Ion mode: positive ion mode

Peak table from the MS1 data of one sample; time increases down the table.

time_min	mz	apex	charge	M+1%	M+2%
13.82	183.964	5.1e0	-	-	-
13.83	417.243	9.1e0	-	-	-
13.83	708.517	6.1e0	-	-	-
13.83	835.658	5.1e0	-	-	-
13.83	182.970	3.5e1	-	-	-
13.83	140.477	4.1e0	-	-	-
13.83	449.398	4.1e0	-	-	-
13.83	111.937	3.0e0	-	-	-
13.84	243.887	3.8e1	-	-	-
13.84	112.521	3.4e1	-	-	-
13.84	128.964	9.1e0	-	-	-
13.85	241.891	1.9e1	-	-	-
13.86	141.959	2.0e1	-	-	-
13.86	658.518	1.1e1	-	-	-
13.86	417.761	3.0e0	-	-	-
13.87	498.492	3.0e0	-	-	-
13.88	158.966	2.0e1	-	-	-
13.88	142.990	1.4e1	-	-	-
13.88	114.019	1.1e1	-	-	-
13.88	526.442	1.0e1	-	-	-
13.88	144.984	1.0e1	-	-	-
13.88	293.895	7.1e0	-	-	-
13.89	551.518	2.0e0	-	-	-
13.89	447.263	7.1e0	-	-	-
13.90	109.980	3.0e0	-	-	-
13.92	131.536	3.0e0	-	-	-
13.93	101.015	1.1e1	-	-	-
13.94	113.970	1.6e1	-	-	-
13.94	138.974	7.4e0	-	-	-
13.94	112.687	5.1e0	-	-	-
13.94	608.628	4.1e0	-	-	-
13.94	101.070	1.2e1	-	-	-
13.95	140.961	1.3e1	-	-	-
13.95	144.989	1.1e1	-	-	-
13.95	101.969	7.1e0	-	-	-
13.95	548.516	4.1e0	-	-	-
13.96	284.920	2.4e1	-	-	-
13.96	185.995	7.1e0	-	-	-
13.96	422.386	5.1e0	-	-	-
13.96	109.517	4.1e0	-	-	-
13.96	131.536	3.0e0	-	-	-
13.98	103.961	6.0e0	-	-	-
13.98	112.077	5.1e0	-	-	-
13.99	137.967	1.2e1	-	-	-
13.99	114.016	8.6e0	-	-	-
13.99	102.088	3.0e0	-	-	-
14.00	113.018	3.3e1	-	-	-
14.00	223.994	2.3e1	-	-	-
14.00	101.073	2.0e1	-	-	-
14.00	100.964	1.1e1	-	-	-
14.00	102.129	8.1e0	-	-	-
14.00	128.956	7.0e0	-	-	-
14.00	650.656	3.0e0	-	-	-
14.01	140.995	3.7e1	-	-	-
14.01	241.894	2.1e1	-	-	-
14.01	161.989	6.1e0	-	-	-
14.01	639.151	5.1e0	-	-	-
14.01	551.543	3.0e0	-	-	-
14.02	117.965	1.4e1	-	-	-
14.03	313.908	1.0e1	-	-	-
14.04	700.651	2.0e0	-	-	-
14.05	482.417	9.1e0	-	-	-
14.05	245.887	2.0e1	-	-	-
14.05	113.967	1.6e1	-	-	-
14.05	702.562	1.2e1	-	-	-
14.05	443.339	9.1e0	-	-	-
14.07	663.475	8.1e0	-	-	-
14.08	141.962	2.3e1	-	-	-
14.08	487.384	8.1e0	-	-	-
14.08	130.972	5.1e0	-	-	-
14.09	140.999	3.7e1	-	-	-
14.09	286.916	9.4e0	-	-	-
14.10	241.894	1.6e1	-	-	-
14.10	279.239	2.3e1	-	-	-
14.10	531.393	9.1e0	-	-	-
14.11	101.077	1.5e1	-	-	-
14.11	746.586	1.1e1	-	-	-
14.11	156.993	9.1e0	-	-	-
14.11	246.886	7.1e0	-	-	-
14.11	492.461	5.1e0	-	-	-
14.12	165.994	1.6e1	-	-	-
14.12	335.162	1.1e1	-	-	-
14.13	158.968	1.5e1	-	-	-
14.13	256.919	1.4e1	-	-	-
14.13	575.432	9.1e0	-	-	-
14.15	311.263	2.4e1	-	-	-
14.15	113.963	1.5e1	-	-	-
14.15	102.090	4.1e0	-	-	-
14.15	295.892	4.1e0	-	-	-
14.16	466.274	2.4e1	-	-	-
14.16	311.269	3.0e1	-	-	-
14.16	313.919	1.1e1	-	-	-
14.16	149.028	8.1e0	-	-	-
14.16	660.670	3.0e0	-	-	-
14.17	422.392	9.9e0	-	-	-
14.18	115.968	2.7e1	-	-	-
14.18	290.615	1.0e1	-	-	-
14.18	215.887	6.1e0	-	-	-
14.20	114.022	8.1e0	-	-	-
14.21	101.010	1.0e1	-	-	-
14.21	575.417	9.1e0	-	-	-
14.21	223.990	2.6e1	-	-	-
14.21	284.917	2.5e1	-	-	-
14.21	144.987	1.2e1	-	-	-
14.21	128.952	8.1e0	-	-	-
14.22	245.891	2.1e1	-	-	-
14.22	100.015	1.9e1	-	-	-
14.23	408.370	7.1e0	-	-	-
14.23	140.467	4.1e0	-	-	-
14.24	156.994	1.0e1	-	-	-
14.25	138.983	1.3e1	-	-	-
14.25	637.656	3.0e0	-	-	-
14.26	113.972	1.2e1	-	-	-
14.27	182.968	3.7e1	-	-	-
14.27	112.519	3.3e1	-	-	-
14.28	552.546	1.0e1	-	-	-
14.29	113.019	3.3e1	-	-	-
14.29	311.259	2.9e1	-	-	-
14.29	158.006	4.1e0	-	-	-
14.30	110.020	2.2e1	-	-	-
14.30	554.473	7.1e0	-	-	-
14.31	270.103	3.2e1	-	-	-
14.31	114.014	1.0e1	-	-	-
14.32	110.023	1.3e1	-	-	-
14.32	641.124	7.0e0	-	-	-
14.32	115.969	2.6e1	-	-	-
14.32	443.345	2.1e1	-	-	-
14.32	526.448	1.1e1	-	-	-
14.33	142.994	2.2e1	-	-	-
14.33	138.978	1.4e1	-	-	-
14.33	117.958	8.2e0	-	-	-
14.34	568.578	6.6e0	-	-	-
14.34	149.027	6.5e0	-	-	-
14.34	113.512	5.1e0	-	-	-
14.35	128.956	8.4e0	-	-	-
14.35	511.479	4.1e0	-	-	-
14.36	101.074	1.8e1	-	-	-
14.37	128.029	3.0e0	-	-	-
14.38	223.997	2.5e1	-	-	-
14.38	100.017	2.1e1	-	-	-
14.38	156.994	1.2e1	-	-	-
14.38	137.965	1.1e1	-	-	-
14.38	542.205	8.1e0	-	-	-
14.38	110.517	3.1e0	-	-	-
14.38	422.386	1.9e1	-	-	-
14.38	602.578	4.1e0	-	-	-
14.39	639.130	1.2e1	-	-	-
14.39	102.509	7.1e0	-	-	-
14.40	537.185	8.1e0	-	-	-
14.41	485.302	1.0e1	-	-	-
14.43	623.625	4.1e0	-	-	-
14.43	137.961	5.3e0	-	-	-
14.44	245.892	2.0e1	-	-	-
14.44	142.995	1.3e1	-	-	-
14.44	117.962	1.0e1	-	-	-
14.45	153.956	3.0e0	-	-	-
14.46	101.073	2.0e1	-	-	-
14.46	165.995	1.8e1	-	-	-
14.47	270.102	2.5e1	-	-	-
14.48	507.266	1.1e1	-	-	-
14.48	606.608	6.1e0	-	-	-
14.49	290.617	9.1e0	-	-	-
14.49	137.972	8.1e0	-	-	-
14.49	291.621	6.1e0	-	-	-
14.49	531.398	5.1e0	-	-	-
14.49	338.343	1.1e1	-	-	-
14.49	582.609	7.1e0	-	-	-
14.50	541.208	2.5e1	-	-	-
14.50	165.992	1.6e1	-	-	-
14.50	506.498	6.1e0	-	-	-
14.50	154.970	6.1e0	-	-	-
14.50	927.266	5.1e0	-	-	-
14.51	102.127	1.4e1	-	-	-
14.51	578.566	1.0e1	-	-	-
14.51	114.019	1.0e1	-	-	-
14.51	506.476	7.1e0	-	-	-
14.52	271.097	1.3e1	-	-	-
14.52	520.488	1.1e1	-	-	-
14.53	115.971	2.3e1	-	-	-
14.53	110.020	1.7e1	-	-	-
14.53	103.961	6.1e0	-	-	-
14.53	146.985	5.1e0	-	-	-
14.54	505.266	2.8e1	-	-	-
14.54	145.959	2.5e1	-	-	-
14.54	101.513	1.3e1	-	-	-
14.54	570.480	9.1e0	-	-	-
14.55	687.132	8.1e0	-	-	-
14.56	448.259	2.1e1	-	-	-
14.56	543.212	1.2e1	-	-	-
14.56	600.550	9.1e0	-	-	-
14.56	113.518	6.1e0	-	-	-
14.57	158.965	1.4e1	-	-	-
14.57	590.566	6.2e0	-	-	-
14.57	111.692	5.1e0	-	-	-
14.57	649.583	3.0e0	-	-	-
14.58	338.348	1.4e1	-	-	-
14.59	186.987	3.2e1	-	-	-
14.59	154.971	8.9e0	-	-	-
14.59	589.572	7.1e0	-	-	-
14.59	117.962	7.1e0	-	-	-
